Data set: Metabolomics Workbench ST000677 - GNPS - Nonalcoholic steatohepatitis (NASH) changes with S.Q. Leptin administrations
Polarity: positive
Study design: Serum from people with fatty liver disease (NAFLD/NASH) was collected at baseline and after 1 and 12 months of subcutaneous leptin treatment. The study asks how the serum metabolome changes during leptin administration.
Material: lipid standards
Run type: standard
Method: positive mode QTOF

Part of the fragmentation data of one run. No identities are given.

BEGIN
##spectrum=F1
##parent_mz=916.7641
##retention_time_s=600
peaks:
281.053 ... 5
297.085 ... 3
341.016 ... 5
355.070 ... 14
356.071 ... 6
357.069 ... 4
371.101 ... 14
372.097 ... 6
373.098 ... 4
429.091 ... 4
430.087 ... 3
445.118 ... 7
446.120 ... 5
821.480 ... 6
839.482 ... 4
851.525 ... 4
881.563 ... 5
916.764 ... 100
END

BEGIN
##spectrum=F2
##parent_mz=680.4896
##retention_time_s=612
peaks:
495.263 ... 15
551.328 ... 19
607.388 ... 27
663.451 ... 100
680.479 ... 27
END

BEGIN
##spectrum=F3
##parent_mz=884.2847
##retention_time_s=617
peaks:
578.814 ... 2
579.821 ... 18
580.827 ... 16
581.835 ... 6
610.873 ... 1
611.881 ... 10
612.886 ... 8
613.891 ... 3
884.281 ... 100
END

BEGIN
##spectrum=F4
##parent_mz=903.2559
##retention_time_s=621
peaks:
597.862 ... 53
598.867 ... 100
599.870 ... 5
613.886 ... 30
614.894 ... 53
END

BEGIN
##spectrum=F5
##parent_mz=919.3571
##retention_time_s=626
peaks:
612.887 ... 12
613.890 ... 61
614.894 ... 77
615.903 ... 18
916.424 ... 4
919.353 ... 100
END

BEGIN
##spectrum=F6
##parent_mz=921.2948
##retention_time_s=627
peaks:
613.890 ... 5
614.894 ... 14
615.897 ... 22
616.900 ... 20
632.849 ... 1
633.856 ... 1
918.367 ... 1
921.303 ... 100
END

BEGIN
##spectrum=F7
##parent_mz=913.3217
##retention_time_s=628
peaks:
607.854 ... 5
608.860 ... 42
609.867 ... 46
610.872 ... 40
611.879 ... 29
612.885 ... 18
613.892 ... 8
913.320 ... 100
END

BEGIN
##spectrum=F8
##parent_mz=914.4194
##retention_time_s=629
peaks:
608.860 ... 14
609.866 ... 95
610.872 ... 100
611.878 ... 86
612.884 ... 57
613.891 ... 28
614.895 ... 4
END

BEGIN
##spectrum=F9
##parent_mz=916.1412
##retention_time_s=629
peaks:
610.873 ... 19
611.878 ... 100
612.885 ... 93
613.891 ... 53
614.893 ... 8
END

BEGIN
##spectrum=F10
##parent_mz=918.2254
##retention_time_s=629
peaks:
611.895 ... 6
612.884 ... 37
613.890 ... 100
614.898 ... 36
615.894 ... 4
915.419 ... 4
END

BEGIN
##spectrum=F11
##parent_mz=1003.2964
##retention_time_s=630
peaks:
918.274 ... 10
921.298 ... 72
1003.286 ... 100
END

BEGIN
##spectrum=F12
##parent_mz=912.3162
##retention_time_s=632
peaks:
606.846 ... 1
607.854 ... 14
608.854 ... 19
609.867 ... 15
610.872 ... 11
611.877 ... 8
612.887 ... 5
613.892 ... 2
912.315 ... 100
END

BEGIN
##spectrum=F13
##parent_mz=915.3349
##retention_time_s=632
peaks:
609.865 ... 2
610.871 ... 26
611.878 ... 27
612.885 ... 16
613.891 ... 5
915.333 ... 100
END

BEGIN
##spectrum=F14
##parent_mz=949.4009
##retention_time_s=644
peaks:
612.885 ... 11
613.893 ... 7
643.936 ... 2
644.942 ... 25
645.949 ... 12
646.948 ... 1
949.404 ... 100
END

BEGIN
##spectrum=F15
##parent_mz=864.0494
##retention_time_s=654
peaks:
577.539 ... 19
579.520 ... 50
579.544 ... 53
580.552 ... 19
593.517 ... 9
762.607 ... 100
846.725 ... 23
846.835 ... 34
864.043 ... 34
END

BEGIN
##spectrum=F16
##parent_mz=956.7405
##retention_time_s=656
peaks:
599.505 ... 4
659.597 ... 6
871.770 ... 100
874.777 ... 10
912.764 ... 4
956.747 ... 100
END

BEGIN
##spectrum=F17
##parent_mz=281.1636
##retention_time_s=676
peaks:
122.031 ... 5
149.023 ... 49
150.026 ... 85
151.028 ... 100
206.087 ... 9
207.091 ... 24
281.165 ... 29
END

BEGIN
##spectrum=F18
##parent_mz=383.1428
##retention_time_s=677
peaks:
301.141 ... 100
383.144 ... 12
END

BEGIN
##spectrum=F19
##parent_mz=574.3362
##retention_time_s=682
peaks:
149.023 ... 45
205.085 ... 34
279.159 ... 100
296.184 ... 5
574.336 ... 6
END

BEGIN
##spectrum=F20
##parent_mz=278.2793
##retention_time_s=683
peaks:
98.975 ... 34
149.023 ... 85
158.012 ... 100
205.086 ... 45
218.035 ... 7
218.069 ... 12
243.125 ... 6
261.239 ... 5
END

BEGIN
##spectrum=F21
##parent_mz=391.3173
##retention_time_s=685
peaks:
149.023 ... 100
167.033 ... 14
279.159 ... 9
END

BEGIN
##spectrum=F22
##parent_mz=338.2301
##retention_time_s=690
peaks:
59.063 ... 100
60.065 ... 17
60.082 ... 30
88.112 ... 5
149.024 ... 9
256.265 ... 4
279.159 ... 7
321.314 ... 8
END

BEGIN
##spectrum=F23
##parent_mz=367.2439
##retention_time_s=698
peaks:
88.113 ... 100
89.116 ... 35
END

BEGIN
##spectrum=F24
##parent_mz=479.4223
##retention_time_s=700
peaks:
88.113 ... 100
89.116 ... 23
END

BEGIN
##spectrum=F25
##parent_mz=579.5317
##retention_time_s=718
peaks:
301.141 ... 100
579.532 ... 12
END

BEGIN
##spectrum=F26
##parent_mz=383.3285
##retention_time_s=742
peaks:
301.140 ... 100
383.329 ... 49
END

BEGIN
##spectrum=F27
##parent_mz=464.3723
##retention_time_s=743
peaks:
74.098 ... 59
223.064 ... 3
341.020 ... 6
343.015 ... 8
429.083 ... 5
431.084 ... 7
447.094 ... 4
447.122 ... 12
464.373 ... 100
END
